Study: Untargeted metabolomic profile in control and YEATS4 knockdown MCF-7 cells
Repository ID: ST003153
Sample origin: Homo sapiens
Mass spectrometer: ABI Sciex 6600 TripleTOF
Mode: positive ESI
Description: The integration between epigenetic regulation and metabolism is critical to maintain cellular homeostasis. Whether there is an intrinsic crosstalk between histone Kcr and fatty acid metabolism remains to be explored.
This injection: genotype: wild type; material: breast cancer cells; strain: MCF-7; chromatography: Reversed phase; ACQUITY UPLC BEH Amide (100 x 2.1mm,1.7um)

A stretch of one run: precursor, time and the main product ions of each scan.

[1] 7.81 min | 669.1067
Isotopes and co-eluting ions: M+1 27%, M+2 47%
strong (>30%): 669.1002
medium (5-30%): 184.0772 231.0460 288.9852 320.9607 364.0226 395.9977 437.0288 540.0673 594.0701 651.0975
weak (<5%): 86.0961 145.0717 206.0561 260.9933 266.9596 274.1068 288.0709 290.0589 328.0339 330.0376 346.0071 362.0036 377.9707 411.0128 519.0405 649.0694 667.1168

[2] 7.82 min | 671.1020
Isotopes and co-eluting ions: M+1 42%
strong (>30%): 671.1047
medium (5-30%): 268.9496 306.0834 322.9629 366.0175 397.9830 439.0260 542.0483 542.1693 596.0585 669.1111
weak (<5%): 155.0871 187.9644 259.7574 274.1137 288.9948 290.9931 320.9682 332.0449 356.0812 364.0226 379.9816 395.9977 437.0318 540.0574 651.1226 653.0964 669.3838

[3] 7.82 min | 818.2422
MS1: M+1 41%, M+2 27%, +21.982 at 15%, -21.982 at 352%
strong (>30%): 818.2454
medium (5-30%): 184.0791 206.0621 635.1666 689.1993
weak (<5%): 56.9206 70.0689 86.1014 104.1107 108.1221 138.0478 146.9874 186.1307 207.1793 238.1665 248.7507 253.8838 266.9435 322.9301 328.0211 333.0726 337.6614 398.0082 430.0557 438.0871 444.7750 653.0964 671.1193

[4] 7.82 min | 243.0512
strong (>30%): 55.8936 70.0678 74.0919 82.0731 86.1001 87.1097 99.0740 100.9728 125.0063 128.0779 140.0181 143.0510 147.1289 152.1105 161.0876 168.0900 178.8710 183.9742 184.0886 185.9659 227.0114 240.8112
medium (5-30%): 172.0910 173.1842 174.1102 176.7926 177.0898 180.0156

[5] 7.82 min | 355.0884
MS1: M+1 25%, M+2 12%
strong (>30%): 73.0312 74.0967 76.0241 87.0245 93.8650 112.0427 116.0589 116.8764 123.0218 130.0481 131.0598 145.0650 159.0163 163.0126 177.0338 179.0647 184.0829 193.9711 208.0845 209.0059 211.0323 234.8640 235.0342 235.2023 235.9422 269.1017 319.3388
medium (5-30%): 219.8795

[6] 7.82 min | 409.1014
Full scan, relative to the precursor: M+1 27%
strong (>30%): 231.0502
medium (5-30%): 63.9031 77.0322 84.0211 97.0754 112.1052 126.0392 130.0433 139.9333 148.8848 153.0635 155.0573 177.0412 185.0394 199.0796 208.8576 235.0191 265.0251 268.8712 269.1363 272.3250 272.9516 276.1277 277.1890 279.7453 334.0916 359.2440 362.0437

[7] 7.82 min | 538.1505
strong (>30%): 231.0502
medium (5-30%): 129.1059 155.0888 184.0715 199.0796 235.0321 265.0434 281.0655 283.0599 288.0781 322.0594 409.0918 464.9820 536.4871 538.1486

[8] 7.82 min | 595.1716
strong (>30%): 265.0411 288.0685 466.1312 538.1518 595.1702
medium (5-30%): 70.0642 181.0731 184.0829 199.0776 224.9558 230.1539 231.0545 233.0884 244.8495 245.9921 277.2382 290.0996 322.0644 329.2237 340.0829 365.2194 386.9690 391.0992 409.1089 417.0522 422.0610 445.4214 520.1425

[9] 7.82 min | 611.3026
strong (>30%): 184.0791
medium (5-30%): 65.0031 129.1075 177.0338 211.0711 221.0940 222.0940 231.0460 243.0517 248.0684 281.0678 282.0370 305.0467 306.0809 308.1053 355.0927 356.0892 363.0981 366.8192 372.1029 398.2073 409.8653 421.1088 438.1695 457.0340 460.2333 475.1159 482.0272

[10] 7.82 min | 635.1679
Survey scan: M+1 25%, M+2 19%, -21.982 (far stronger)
strong (>30%): 355.0875 484.1400 613.1879 635.1702
medium (5-30%): 231.0481 409.1032 506.1195 538.1486 595.1804
weak (<5%): 177.0375 211.0303 362.0571 466.1161 617.1720

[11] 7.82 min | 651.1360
strong (>30%): 635.1666 651.1370
medium (5-30%): 506.1163 522.0899 633.1210
weak (<5%): 278.0812 296.0929 310.0498 344.0389 346.0542 362.0598 377.0778 378.0254 419.0551 449.1009 576.1048 617.1650 618.1395

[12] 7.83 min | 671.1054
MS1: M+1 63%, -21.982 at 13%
strong (>30%): 651.1370 671.1011
medium (5-30%): 322.9604 332.0320 363.9957 395.9977 397.9886 439.0142 522.0834 542.0613 596.0722 596.1820 653.0893
weak (<5%): 184.0829 231.0481 245.8048 252.7140 256.0875 268.9449 274.1254 288.0757 290.9763 346.0464 366.0363 378.0226 379.9843 608.1799 665.3756

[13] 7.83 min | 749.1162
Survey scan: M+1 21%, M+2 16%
strong (>30%): 651.1298
medium (5-30%): 671.1193
weak (<5%): 173.0603 586.7454 633.1352 684.8306

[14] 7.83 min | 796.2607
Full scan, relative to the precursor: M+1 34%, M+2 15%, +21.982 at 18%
strong (>30%): 184.0810

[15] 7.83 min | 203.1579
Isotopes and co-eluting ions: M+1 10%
strong (>30%): 70.0679
medium (5-30%): 46.0673 71.0619 88.0911 116.0757 158.1334
weak (<5%): 72.0832

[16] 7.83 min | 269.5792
strong (>30%): 70.0667 71.0607
medium (5-30%): 72.0820 86.0793 88.0911 93.0744 101.0987 105.9892 116.0712 118.9275 136.0425 141.0746 158.1334 162.0292 178.0977 180.1045 180.7879 181.0847 184.0718 185.0455 186.1636 187.0544 189.1824 190.0184 191.0621 193.9577 195.0789 196.0674

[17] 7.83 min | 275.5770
strong (>30%): 84.0521 110.0569 112.0414 130.0563 136.9341 140.0200 142.0528 145.0601 152.8065 154.9473 161.0771 184.0089 188.0225 189.0954 191.0737 192.1865 192.7715 193.9342 197.1394 197.9611 198.8837 200.0905 202.0494 203.0034 205.2180 207.7849 216.8706 257.0852

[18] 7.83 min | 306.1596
strong (>30%): 74.0134 76.0426 84.0495 86.1015 130.0515 140.0183 149.0411 177.0396 184.0870 185.0799 186.0352 243.0521
medium (5-30%): 85.0394 87.1046 92.0212 107.9952 113.0836 121.9504 124.9970 129.0677 131.0487 169.0719 181.0639 182.9352 225.0404 231.0570 239.0765 256.0609

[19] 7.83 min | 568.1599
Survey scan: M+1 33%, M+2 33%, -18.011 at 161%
strong (>30%): 177.0378 231.0506 243.0565 421.0979 475.1106 550.1512
medium (5-30%): 91.1228 96.0439 123.0579 136.0605 140.8477 162.0883 184.0832 210.0396 211.0735 219.0512 235.0454 245.0676 252.0736 271.0260 272.0403 288.0714 302.9717 306.0839 308.1009 346.0652 487.1108 532.1479

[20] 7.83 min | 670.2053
strong (>30%): 438.0261 541.1497 652.1927 670.2105
medium (5-30%): 177.0396 199.1414 202.9774 206.0524 231.0549 234.0617 243.0609 266.9348 275.1249 289.0645 320.9587 321.9666 355.0960 363.1147 365.0347 396.0011 397.0002 412.0112 421.0951 466.1107 475.1075 484.1470 595.0717 595.1779

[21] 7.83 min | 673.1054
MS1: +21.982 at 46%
strong (>30%): 86.0989 177.0116 184.0813 208.9046 274.1095 277.2386 281.0565 306.0888 324.9491 349.1886 353.8682 368.0239 399.9908 441.0255 486.3543 507.7055 541.1890 544.0436 565.8734 598.0683 605.4217 613.1680 614.3239 629.0972 629.2911 647.2814 655.0959 670.1196

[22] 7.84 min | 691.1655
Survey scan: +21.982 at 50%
strong (>30%): 79.9344 147.8869 184.0832 209.1444 222.0504 235.2350 275.2065 308.1058 318.0146 355.0907 367.1563 377.2504 386.0082 397.0506 433.0752 487.0767 508.0698 526.3510 528.2260 544.1124 562.1320 598.0580 616.0528 637.1349 655.1139 673.1571 673.3030 675.3868

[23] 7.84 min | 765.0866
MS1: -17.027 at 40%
strong (>30%): 70.0667 72.0844 184.0832 586.3719 667.1107
medium (5-30%): 104.0564 120.0828 136.0753 157.0995 219.1324 265.0370 401.9579 404.1953 428.3939 493.1530 538.0125 543.1294 543.2670 545.1259 553.2838 585.1882 613.1575 635.1322 662.3785 685.5048 691.1203 691.3900 710.1811

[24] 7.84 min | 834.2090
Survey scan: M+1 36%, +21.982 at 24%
strong (>30%): 834.2070
medium (5-30%): 58.0073 70.8878 72.0856 105.1055 133.0691 138.0579 184.0832 191.7737 222.0420 263.2235 313.6787 355.0801 357.0717 371.1986 374.1586 419.8329 430.0564 449.8047 468.1428 489.7198 493.2029 520.3293 548.2442 572.2062 665.1339 816.1696 816.4346

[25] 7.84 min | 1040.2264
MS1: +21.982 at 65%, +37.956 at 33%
strong (>30%): 613.1854
medium (5-30%): 184.0775 355.0854 367.1482 484.1470 614.1810 636.1774 803.2408 834.2476
weak (<5%): 120.0843 138.8302 173.1179 181.0582 204.0841 238.1496 266.2005 288.1000 301.0350 337.0888 343.2188 429.6601 553.9518 635.1782 651.1559 663.1346 665.1701 680.0552 698.1950

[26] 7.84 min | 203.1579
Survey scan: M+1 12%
strong (>30%): 70.0667 71.0643
medium (5-30%): 46.0664 72.0808 88.0898 116.0742 158.1370

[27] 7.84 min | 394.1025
strong (>30%): 97.0506 182.0846
medium (5-30%): 70.0655 71.0619 86.0376 88.0872 140.0616 158.1317 189.0297 193.0760 298.0481 309.0761 314.1245 394.1045
weak (<5%): 114.0602 116.0803 122.0435 137.0574 148.0220 164.0246 165.0359 167.0732 179.0875 224.0927 238.8832 280.9858 334.0228 340.9003

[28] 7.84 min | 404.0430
strong (>30%): 112.0548
medium (5-30%): 97.0299 182.0827 184.0756
weak (<5%): 86.9735 95.0329 144.0244 174.2087 221.0568 232.0900 312.7237 371.9680 384.7501

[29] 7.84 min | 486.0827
strong (>30%): 112.0503 136.0638 235.0044 274.0653 348.0786 357.0743 428.0623
medium (5-30%): 69.9832 102.8756 119.0133 130.0499 144.9163 163.1187 166.8989 177.0359 179.0367 181.0601 183.0132 184.0794 206.0645 211.0368 212.0261 213.0361 231.0485 232.0921 233.0459 256.0564 368.1102

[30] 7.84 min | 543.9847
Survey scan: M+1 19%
strong (>30%): 70.0643 72.0844 84.0818 86.0989 120.8772 129.1061 147.1154 244.1752 321.2206 321.7220 335.2104 457.2511 477.7640 543.9879
medium (5-30%): 126.0567 136.0851 147.8169 158.1299 187.1102 199.0819 217.0818 223.0798 226.1698 234.0316 235.0001 245.1864 265.0645 267.0450

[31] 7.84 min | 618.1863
strong (>30%): 41.0343 104.0980 130.0259 176.8845 186.8834 212.8515 234.0510 240.1251 244.1774 264.9546 269.8681 302.0673 325.0529 333.8841 337.0734 337.8789 349.4171 353.1416 355.8140 358.0895 359.0742 360.0762 489.1477 543.1425 543.9846 544.3256 570.3721 600.1701

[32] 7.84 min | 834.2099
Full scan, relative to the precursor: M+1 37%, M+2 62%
strong (>30%): 834.2111
medium (5-30%): 130.0772 141.0496 170.0547 184.0813 222.0378 262.9636 288.9880 301.2325 306.7432 307.9874 314.3885 334.0998 355.0880 374.2564 421.3229 431.7076 466.3808 489.1414 522.2513 557.3441 561.0895 579.7410 587.1514 589.6093 618.1859 644.4135 705.1677

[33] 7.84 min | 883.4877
strong (>30%): 883.4893
medium (5-30%): 46.0387 70.0632 86.1002 94.9644 155.0838 226.1212 236.1001 315.9803 325.1695 344.8480 346.1698 367.1671 400.9723 401.1918 416.7889 459.2186 469.9751 529.2018 530.2433 575.1380 600.3801 614.3343 620.7148 638.1072 640.8829 641.3810 834.2030

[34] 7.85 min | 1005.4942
strong (>30%): 1005.4912
medium (5-30%): 70.0691 883.4726 883.8151
weak (<5%): 97.1185 133.1647 147.0302 168.9623 184.0832 204.0942 221.0986 236.0181 249.1191 376.1238 394.0933 416.2440 433.4643 524.1962 557.3640 638.3273 651.7585 691.8816 699.6105 737.1202 766.7540 767.9959 771.6262 827.4664

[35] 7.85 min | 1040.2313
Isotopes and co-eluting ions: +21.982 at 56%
strong (>30%): 613.1854
medium (5-30%): 47.9744 184.0737 184.2129 185.0856 280.1407 301.1349 355.0774 373.2023 381.2544 442.9104 479.3104 484.1501 513.1318 538.6973 556.2498 583.2757 611.2728 614.2228 615.1810 630.7974 635.1888 636.1597 842.2022 883.2386 1005.5001 1022.8652 1040.2158

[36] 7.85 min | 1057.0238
strong (>30%): 1053.8218 1054.0408
medium (5-30%): 169.7890 176.9144 184.0813 186.1962 213.0936 228.0993 232.7585 323.1983 358.0523 361.8732 367.1509 428.0739 484.1439 508.0381 530.2725 607.6230 613.1923 614.1741 620.8269 705.8657 746.4558 769.8353 803.4758 1053.6210 1054.2324 1057.0222

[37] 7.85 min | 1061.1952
strong (>30%): 184.0775 327.2840 1053.6210 1053.8308 1054.0225 1054.2369 1057.2964 1057.4381 1061.2072
medium (5-30%): 165.9616 233.8017 330.7815 368.1345 430.2254 443.1885 449.0986 459.5559 493.7868 507.1579 547.9086 550.2665 566.8701 613.1854 614.2020 635.2030 638.3487 671.8414 687.3975

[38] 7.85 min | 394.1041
strong (>30%): 97.0534 182.0828
medium (5-30%): 86.0350 309.0786 394.1073
weak (<5%): 154.0879 304.9073 356.9018

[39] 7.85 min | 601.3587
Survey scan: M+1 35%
strong (>30%): 407.2413 601.3552
medium (5-30%): 182.0809 213.1264 310.1890 504.3073
weak (<5%): 97.0548 126.0631 195.1280 211.0389 292.1695 298.0627 487.7532

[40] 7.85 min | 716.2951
strong (>30%): 180.0932
medium (5-30%): 70.0714 407.2498 601.3483
weak (<5%): 327.1035 504.3041

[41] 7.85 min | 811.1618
strong (>30%): 180.0951 308.1059 504.0769
medium (5-30%): 104.0507 119.0915 141.1164 147.8631 147.9673 174.0604 179.0537 184.0890 192.0385 198.8203 199.1097 205.8770 213.0341 217.0052 223.8152 230.0904 242.1328 253.7454 266.8683 347.0202 356.1721 420.9856 427.2051 429.0312 635.1429

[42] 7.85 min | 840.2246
strong (>30%): 104.1138 120.0828 159.0981 184.0851 382.2073 657.1444 811.1908 811.4470
medium (5-30%): 214.8657 221.1153 222.8134 228.7536 230.2097 231.0784 242.1306 328.8852 329.6707 330.7305 338.2226 340.2001 414.0421 417.1764 435.1660 493.0626 494.7211 592.7668 603.8011 605.0968

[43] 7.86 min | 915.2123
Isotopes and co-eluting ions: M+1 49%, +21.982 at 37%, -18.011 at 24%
strong (>30%): 308.1034 712.1226
weak (<5%): 179.0537 184.0775 583.0790 840.2092

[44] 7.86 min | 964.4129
strong (>30%): 964.4219
medium (5-30%): 86.1002 184.0832 234.1091 234.7352 248.0379 308.0960 308.9971 318.0924 319.8016 329.0815 336.2534 341.3494 341.8403 342.1366 354.0296 354.7307 354.9610 366.1553 401.1919 437.2177 528.2034 619.2943 712.1301 802.3530 915.2966 928.0236 946.4119

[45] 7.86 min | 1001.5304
strong (>30%): 132.1046 204.0962 323.8734 367.1564 389.1347 399.2127 437.2089 733.0205 915.4581 964.4219 964.7143 984.2190 989.8485 995.8621
medium (5-30%): 538.1430 538.5800 554.2960 554.8851 556.2399 565.2252 566.2313 570.7180 573.2355 574.2419 575.2258 588.1975 589.0977 590.9137

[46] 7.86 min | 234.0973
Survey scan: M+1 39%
strong (>30%): 123.0626
medium (5-30%): 80.0551 83.0412 84.0496 111.0425
weak (<5%): 56.0566 101.0662 155.0733

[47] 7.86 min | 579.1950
strong (>30%): 123.0626 231.0507 304.0687 450.1507 504.1715 579.1897
medium (5-30%): 102.8628 111.0455 129.0694 145.0618 177.0378 184.0718 201.0399 211.0307 229.0385 288.0762 293.9017 306.0717 322.6807 331.0654 342.7920 375.1107 375.2141 416.6828 432.1224 446.6628 516.3363 561.1929

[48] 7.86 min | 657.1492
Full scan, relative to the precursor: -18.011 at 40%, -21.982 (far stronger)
strong (>30%): 43.0314 104.1095 129.0646 146.1897 158.9634 175.1598 184.0737 228.9959 235.0627 237.8851 252.2790 264.0222 274.9712 276.2544 283.8862 286.0499 304.0735 318.0698 341.3546 352.0755 355.0722 375.6635 381.7568 384.0393 386.4446 461.0395 528.1194 538.1528

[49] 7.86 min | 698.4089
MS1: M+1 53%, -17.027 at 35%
strong (>30%): 504.3009 698.4180
medium (5-30%): 147.8084 150.1808 171.1892 180.8938 184.0813 221.9583 246.0300 253.8708 297.1317 306.0717 310.1865 318.0723 323.3323 335.0948 350.0821 353.1232 360.2416 377.6791 378.4661 395.0593 404.0909 407.2271 418.7624 457.2602 575.8866 657.1624

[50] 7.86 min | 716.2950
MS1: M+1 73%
strong (>30%): 180.0951
medium (5-30%): 59.8966 184.0832 269.7435 291.1855 491.6718 504.3230 698.4254 707.8798

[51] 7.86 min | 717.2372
strong (>30%): 180.0932 717.2397
medium (5-30%): 44.0095 70.0691 120.0844 130.1157 159.0981 181.0980 184.0871 185.1755 224.1180 234.1306 251.1596 256.7180 290.0546 292.2632 349.2018 352.9938 355.0854 400.3760 401.6537 409.0926 418.2076 446.2026 455.1590 484.1471 588.1941 699.2316
